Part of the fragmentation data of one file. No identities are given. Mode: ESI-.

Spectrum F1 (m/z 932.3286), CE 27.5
m/z: 792.3024; 525.2141; 373.1682; 319.1555; 284.0938; 121.0296; 103.0401
intensity: 4; 73; 4; 26; 3; 100; 11

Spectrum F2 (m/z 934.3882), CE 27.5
m/z: 770.3442; 655.2417; 509.2026; 491.1927; 278.1398; 232.1340; 121.0295; 115.0764
intensity: 17; 4; 40; 11; 48; 8; 100; 4

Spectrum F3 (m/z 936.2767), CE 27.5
m/z: 278.1396; 116.9286; 99.9257
intensity: 10; 100; 4

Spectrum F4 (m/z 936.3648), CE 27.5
m/z: 121.0295; 89.0245; 88.9881; 88.0040
intensity: 3; 12; 100; 6

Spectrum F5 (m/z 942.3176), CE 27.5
m/z: 525.2123; 121.0294; 89.0244; 88.9880
intensity: 6; 9; 4; 100

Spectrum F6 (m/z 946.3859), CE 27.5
m/z: 784.3312; 583.2145; 278.1400; 247.1340; 232.1343; 141.0171; 121.0296
intensity: 9; 4; 4; 5; 9; 100; 28

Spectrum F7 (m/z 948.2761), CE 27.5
m/z: 116.9286; 99.9258
intensity: 100; 5

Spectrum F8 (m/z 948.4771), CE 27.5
m/z: 185.1183
intensity: 100

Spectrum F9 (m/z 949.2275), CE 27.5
m/z: 639.1577; 609.1465; 331.0461; 330.0382; 316.0224; 315.0147; 309.0609; 301.0354; 300.0276; 287.0200; 271.0254; 245.0930; 193.0507; 178.9985; 134.0373; 133.0142; 115.0034
intensity: 100; 19; 34; 93; 7; 32; 7; 9; 23; 4; 4; 3; 25; 5; 12; 18; 5

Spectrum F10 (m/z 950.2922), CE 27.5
m/z: 116.9286; 99.9259
intensity: 100; 5

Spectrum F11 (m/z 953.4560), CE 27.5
m/z: 459.1301; 369.0976; 339.0869; 263.0559; 233.0455; 205.0509; 191.0351
intensity: 92; 7; 19; 27; 100; 8; 5

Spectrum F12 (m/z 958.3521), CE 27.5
m/z: 300.0873; 284.0931; 266.0820; 238.0870; 210.0927; 121.0294; 120.0453; 119.0504; 72.9930
intensity: 5; 100; 5; 25; 8; 17; 4; 5; 28

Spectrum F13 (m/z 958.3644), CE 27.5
m/z: 958.3646; 796.2469; 505.2145; 358.4437; 284.0928; 264.1237; 228.9323; 218.1191; 132.0124; 121.0294; 72.9930
intensity: 100; 4; 4; 4; 38; 35; 3; 6; 3; 35; 12

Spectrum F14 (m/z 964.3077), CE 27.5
m/z: 116.9286; 99.9259
intensity: 100; 5

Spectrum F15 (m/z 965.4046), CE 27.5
m/z: 595.2061; 535.1839; 515.8068; 475.1627; 449.1821; 447.0958; 433.1505; 431.1718; 407.1711; 389.1616; 371.1514; 329.1396; 311.1281; 289.0723; 281.1182; 241.0855; 167.0707; 125.0246
intensity: 58; 7; 5; 9; 100; 6; 16; 15; 17; 29; 17; 17; 35; 7; 5; 5; 5; 18

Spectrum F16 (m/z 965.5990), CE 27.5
m/z: 447.2522; 279.2331; 167.0114; 110.9852; 78.9591
intensity: 67; 100; 11; 6; 4

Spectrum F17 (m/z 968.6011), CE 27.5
m/z: 447.2521; 279.2330
intensity: 59; 100

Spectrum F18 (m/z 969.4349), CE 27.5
m/z: 698.9058; 595.2047; 535.1771; 449.1811; 433.1506; 431.1703; 389.1605; 371.1489; 329.1397; 311.1282; 299.1295; 284.0324; 241.0856; 215.0715; 183.9229; 175.8789; 130.1142; 125.0240
intensity: 5; 72; 6; 100; 6; 29; 28; 10; 11; 27; 7; 28; 7; 6; 5; 7; 6; 7

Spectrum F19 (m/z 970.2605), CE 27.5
m/z: 116.9286; 99.9259
intensity: 100; 6

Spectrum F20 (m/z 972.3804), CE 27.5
m/z: 972.3795; 782.8423; 657.2550; 278.1396; 232.1335; 180.0667; 162.0576; 134.0612; 121.0296; 115.0763; 89.0244; 72.9929
intensity: 100; 1; 1; 29; 8; 2; 1; 3; 13; 1; 1; 4

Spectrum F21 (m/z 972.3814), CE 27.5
m/z: 972.3802; 812.3544; 793.4922; 770.3403; 527.3425; 507.4706; 401.4662; 298.1058; 294.9095; 278.1397; 232.1345; 186.8315; 121.0294; 77.9019; 75.9915; 72.9931
intensity: 100; 2; 2; 3; 2; 2; 2; 2; 2; 25; 10; 2; 30; 2; 2; 4

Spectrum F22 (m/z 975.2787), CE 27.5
m/z: 295.0467; 179.0350; 135.0453; 133.0143; 121.0296; 115.0036; 71.0138
intensity: 17; 35; 18; 100; 6; 20; 3

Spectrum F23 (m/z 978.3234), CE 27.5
m/z: 116.9286; 99.9259
intensity: 100; 6

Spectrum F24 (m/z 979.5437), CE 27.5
m/z: 313.1811
intensity: 100

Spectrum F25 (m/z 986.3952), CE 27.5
m/z: 986.3970; 471.7669; 372.3591; 296.8996; 278.1408; 273.1318; 232.1351; 194.0371; 121.0297; 88.9877; 80.1102; 72.9933
intensity: 100; 7; 6; 6; 9; 7; 10; 7; 11; 13; 7; 6

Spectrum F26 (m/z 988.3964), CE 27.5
m/z: 625.2254; 525.2132; 232.1339; 141.0171; 121.0295
intensity: 7; 9; 7; 100; 33

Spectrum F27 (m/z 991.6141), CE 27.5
m/z: 473.2674; 305.2486; 185.0219
intensity: 57; 100; 3

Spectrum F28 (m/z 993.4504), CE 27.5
m/z: 279.1602; 247.1340; 207.1757
intensity: 29; 100; 5

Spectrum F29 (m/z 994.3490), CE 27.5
m/z: 525.2164; 440.5302; 319.1552; 286.8029; 231.2660; 141.0169; 128.0193; 121.0294; 89.1041
intensity: 34; 8; 31; 8; 7; 45; 7; 100; 8

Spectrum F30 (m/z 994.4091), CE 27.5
m/z: 657.2554; 318.1361; 276.1241; 180.0667; 162.0560; 134.0612; 121.0296; 72.9930
intensity: 5; 4; 86; 100; 12; 12; 29; 7

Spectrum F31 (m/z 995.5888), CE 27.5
m/z: 515.2783
intensity: 100

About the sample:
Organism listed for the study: Taxus wallichiana var. chinensis
Mass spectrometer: Q Exactive
Dataset: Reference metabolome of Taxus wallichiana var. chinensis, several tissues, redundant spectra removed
